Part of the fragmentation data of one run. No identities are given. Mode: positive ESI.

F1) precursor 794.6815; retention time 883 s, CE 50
 m/z (Th)        RA
-------------------
  84.0805        97
 110.0716        96
 138.5752        90
 228.4211       100
 740.4352        97

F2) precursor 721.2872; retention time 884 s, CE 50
 m/z (Th)        RA
-------------------
 728.6433       100
2288.8884        97

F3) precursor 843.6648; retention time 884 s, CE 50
 m/z (Th)        RA
-------------------
 654.3621       100
 767.4486        92

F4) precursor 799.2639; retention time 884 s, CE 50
 m/z (Th)        RA
-------------------
 654.3585        77
 767.4457       100
 799.2581        99

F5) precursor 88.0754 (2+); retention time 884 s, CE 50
 m/z (Th)        RA
-------------------
  43.0178        16
  45.4287         7
  49.8520         8
  59.0599         9
  70.0650        50
  71.0492        14
  88.0756       100
  91.2233         9
 138.8121         9
 173.1997         8

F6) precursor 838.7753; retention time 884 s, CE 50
 m/z (Th)        RA
-------------------
 110.0713       100
 136.0758        41
 316.1488        36
 457.1212        29
 553.1537        28

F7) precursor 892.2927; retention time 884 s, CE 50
 m/z (Th)        RA
-------------------
 502.8901        39
 654.3636        68
 767.4355       100

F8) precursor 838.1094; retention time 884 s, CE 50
 m/z (Th)        RA
-------------------
 110.0712       100
 408.0500        40
 484.8217        44
 673.8369        44

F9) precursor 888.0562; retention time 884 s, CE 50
 m/z (Th)        RA
-------------------
 110.0711       100
 114.8754        33
 120.0810        33
 209.8510        43
 738.3596        37

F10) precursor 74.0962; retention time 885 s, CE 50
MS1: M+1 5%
 m/z (Th)        RA
-------------------
  46.0651        11
  74.0964       100

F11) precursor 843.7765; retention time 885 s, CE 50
 m/z (Th)        RA
-------------------
 442.3999        48
 654.3599        68
 696.3658        55
 767.4461       100

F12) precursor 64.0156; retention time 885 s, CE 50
 m/z (Th)        RA
-------------------
  64.4915       100

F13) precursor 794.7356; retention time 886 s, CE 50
 m/z (Th)        RA
-------------------
  90.3260        72
 187.9751        54
 228.4252       100
 289.9667        64
 458.2153        54

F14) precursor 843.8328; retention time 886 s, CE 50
 m/z (Th)        RA
-------------------
 467.1865        61
 547.1202        67
 644.0959        67
 654.3535       100
 767.4463        89

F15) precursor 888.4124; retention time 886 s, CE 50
 m/z (Th)        RA
-------------------
 110.0716       100
 113.9557        28
 120.0807        42
 129.1030        27
 512.5142        27

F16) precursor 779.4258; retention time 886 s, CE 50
 m/z (Th)        RA
-------------------
 452.7456       100

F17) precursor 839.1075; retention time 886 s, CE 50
 m/z (Th)        RA
-------------------
 110.0714       100
 120.0808        49
 129.1027        31
 136.0746        33
 284.9516        29
 326.7882        26
 445.4484        39

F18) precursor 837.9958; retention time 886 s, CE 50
 m/z (Th)        RA
-------------------
 110.0715       100
 117.1944        66
 275.1907        69

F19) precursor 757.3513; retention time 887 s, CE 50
 m/z (Th)        RA
-------------------
 654.3660       100
 692.7949        90

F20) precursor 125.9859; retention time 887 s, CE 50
 m/z (Th)        RA
-------------------
  56.9588        40
  66.5455        38
  85.6731        40
  99.7354        42
 108.0445       100

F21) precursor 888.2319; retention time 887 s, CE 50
 m/z (Th)        RA
-------------------
 119.1842       100
 285.4203        96

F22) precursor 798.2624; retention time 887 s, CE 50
 m/z (Th)        RA
-------------------
 566.3588        85
 716.5862       100

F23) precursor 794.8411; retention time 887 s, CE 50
 m/z (Th)        RA
-------------------
  98.8880        92
 103.0684        86
 110.0794        96
 112.8516        96
 135.8866        85
 153.0263        83
 159.1116        83
 223.1002        88
 231.2689        88
 246.2980        98
 285.8492        86
 298.7936        96
 321.9868        93
 324.2062        90
 449.2040        93
 465.2422        91
 473.2191        93
 478.8197        85
 520.5749       100
 564.8506        92
 596.6592        90
 778.7641        90

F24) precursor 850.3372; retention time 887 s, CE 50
 m/z (Th)        RA
-------------------
 110.0714       100
 129.1021        52
 334.3468        27
 490.0398        22

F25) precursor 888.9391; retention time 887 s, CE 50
 m/z (Th)        RA
-------------------
 152.4698       100
 456.0453        96

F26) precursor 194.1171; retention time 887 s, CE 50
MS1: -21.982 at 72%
 m/z (Th)        RA
-------------------
  44.8875        17
  58.0652        27
 113.3250        15
 135.0444       100
 141.7222        14
 194.1175        69

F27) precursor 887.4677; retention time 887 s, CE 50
 m/z (Th)        RA
-------------------
 145.0731        80
 289.0309        94
 333.8268        88
 495.3033        80
 626.5193        95
 809.1070        82
 847.1974       100

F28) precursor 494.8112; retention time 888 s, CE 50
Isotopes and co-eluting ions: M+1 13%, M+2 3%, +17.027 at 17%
 m/z (Th)        RA
-------------------
  64.4138        92
 110.7335        88
 205.0394        98
 292.8879       100

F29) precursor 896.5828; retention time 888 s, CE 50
 m/z (Th)        RA
-------------------
 747.4059        73
 767.4374       100
 815.3884        54

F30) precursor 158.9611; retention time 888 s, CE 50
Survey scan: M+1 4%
 m/z (Th)        RA
-------------------
  40.1684        79
  40.8095        79
  61.4430        86
  75.0221       100
 117.4477        89
 123.8640        98
 127.6569        85
 131.1175        90

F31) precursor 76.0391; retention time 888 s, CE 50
 m/z (Th)        RA
-------------------
  59.6119        71
  76.0392       100

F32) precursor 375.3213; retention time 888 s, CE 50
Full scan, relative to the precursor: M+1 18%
 m/z (Th)        RA
-------------------
  61.5310        84
  62.8433       100
  68.9960        90
  99.4487        96
 185.0619        90
 242.1493        89

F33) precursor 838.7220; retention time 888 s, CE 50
 m/z (Th)        RA
-------------------
 110.0714       100
 120.0807        52
 181.9818        35
 330.8911        40
 591.6042        32

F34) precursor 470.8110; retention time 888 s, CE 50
 m/z (Th)        RA
-------------------
  55.1783        90
  60.8739        84
  78.2416       100

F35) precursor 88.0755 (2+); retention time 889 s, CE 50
 m/z (Th)        RA
-------------------
  43.0178        28
  47.3158         7
  55.6128         8
  65.1189         8
  70.0651        44
  71.0493        11
  79.5370         8
  82.6199         9
  88.0756       100
 111.5323         8
 120.2475         9
 161.9209        10

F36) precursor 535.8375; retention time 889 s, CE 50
 m/z (Th)        RA
-------------------
  64.8773        93
  86.0366        81
  88.7710        73
  90.5266        81
 111.0390        72
 121.9629        91
 146.7478        98
 148.3798       100

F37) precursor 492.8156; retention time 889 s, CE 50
 m/z (Th)        RA
-------------------
  70.0078        78
  83.3679        65
  84.0187        69
 165.4699        82
 228.4170       100
 282.6557        75

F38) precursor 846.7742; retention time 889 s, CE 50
 m/z (Th)        RA
-------------------
 418.2631        89
 821.4905       100
 838.5679        95

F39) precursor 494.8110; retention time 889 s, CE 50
 m/z (Th)        RA
-------------------
  63.2509        85
  64.2609        77
  76.1506        76
  79.4423        87
 130.6269        88
 180.9920       100

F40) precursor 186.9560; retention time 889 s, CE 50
 m/z (Th)        RA
-------------------
  42.9054        40
  48.8392        42
  66.8022        43
  74.5568        43
 118.9677        66
 119.9752       100

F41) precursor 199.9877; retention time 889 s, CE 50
 m/z (Th)        RA
-------------------
  47.1273        99
  55.3976        97
  57.5385        83
  81.6223        86
 110.0178        87
 113.0952       100
 170.5334        91

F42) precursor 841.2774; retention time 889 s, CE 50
 m/z (Th)        RA
-------------------
 400.1674        21
 412.2180        29
 467.1912        36
 484.2842        33
 513.2621        20
 524.2460        21
 553.3096        59
 554.2971        21
 637.3359        20
 654.3526        88
 655.3609        25
 694.3807        23
 749.4413        37
 767.4407       100
 768.4492        33
 772.4334        21
 772.9288        27
 773.4210        28
 797.4041        22
 820.4837        29
 831.4688        24
 841.2742        43

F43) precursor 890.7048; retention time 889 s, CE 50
 m/z (Th)        RA
-------------------
 467.1901        30
 524.2473        19
 553.3098        39
 554.2869        16
 637.3344        23
 654.3604       100
 655.3594        25
 656.3635        20
 693.3697        19
 749.4415        19
 750.4370        17
 767.4410        82
 768.4403        42
 772.4218        32
 772.9307        16
 807.4274        17
 813.4282        18
 820.4857        24
 829.4424        16
 866.5150        34
 867.5081        20
 869.4641        26

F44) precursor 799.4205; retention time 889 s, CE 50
 m/z (Th)        RA
-------------------
 654.3580       100

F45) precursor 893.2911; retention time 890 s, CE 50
 m/z (Th)        RA
-------------------
 467.1861       100

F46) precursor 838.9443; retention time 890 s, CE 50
 m/z (Th)        RA
-------------------
 110.0714       100
 120.0813        46
 212.7254        43

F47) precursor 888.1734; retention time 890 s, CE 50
 m/z (Th)        RA
-------------------
 436.6063       100
 745.1013        96

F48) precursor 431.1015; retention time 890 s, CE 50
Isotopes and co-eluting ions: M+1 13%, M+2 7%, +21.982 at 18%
 m/z (Th)        RA
-------------------
  84.0442        39
  85.0398        32
 112.0392        35
 126.0345        47
 130.0499        58
 177.0333       100
 215.0968        29
 231.0434        77
 302.0603        34

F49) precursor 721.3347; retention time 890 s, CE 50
 m/z (Th)        RA
-------------------
 467.0405       100

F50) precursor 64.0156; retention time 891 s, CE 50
 m/z (Th)        RA
-------------------
  40.9852       100
  46.1039        92
  46.1140        95
  47.4957        93
  50.5037        84

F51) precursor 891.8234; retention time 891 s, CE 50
 m/z (Th)        RA
-------------------
 428.0517        87
 654.3536       100
 760.1727        84

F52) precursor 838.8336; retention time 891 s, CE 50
 m/z (Th)        RA
-------------------
 110.0714       100
 159.8405        37
 303.9481        44
 525.2112        35

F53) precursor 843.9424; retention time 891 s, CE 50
 m/z (Th)        RA
-------------------
 500.2783        94
 767.4210       100
 772.4162        85
 804.0856        97

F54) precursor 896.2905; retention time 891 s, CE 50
 m/z (Th)        RA
-------------------
 418.9375        80
 609.7858        75
 852.4280        71
 864.4503       100

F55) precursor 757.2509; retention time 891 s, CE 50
 m/z (Th)        RA
-------------------
 654.3599       100
 746.6391        48

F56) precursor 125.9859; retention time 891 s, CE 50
 m/z (Th)        RA
-------------------
  48.8720        37
  69.8738        37
  78.6102        37
  84.9597        84
 100.4734        34
 100.6566        38
 101.4760        36
 108.0444       100
 108.3946        33

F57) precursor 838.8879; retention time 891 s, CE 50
 m/z (Th)        RA
-------------------
 102.1009        31
 108.9538        32
 110.0715       100
 120.0809        40
 129.1017        39
 277.7679        30

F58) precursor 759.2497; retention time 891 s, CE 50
 m/z (Th)        RA
-------------------
 852.5152        99
1512.6448       100

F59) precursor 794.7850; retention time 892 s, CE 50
 m/z (Th)        RA
-------------------
  84.0800        67
 108.0459        56
 110.0708       100
 112.1522        60
 120.0806        86
 208.7581        77
 550.8337        65

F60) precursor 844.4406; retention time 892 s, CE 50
 m/z (Th)        RA
-------------------
 844.0051        88
5025.2749       100

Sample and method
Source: Homo sapiens (uninfected)
Acquired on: Thermo Orbitrap Exploris 240
Time: 8 h
Health: uninfected
Material: red blood cells
Dose: 41 µM
Sample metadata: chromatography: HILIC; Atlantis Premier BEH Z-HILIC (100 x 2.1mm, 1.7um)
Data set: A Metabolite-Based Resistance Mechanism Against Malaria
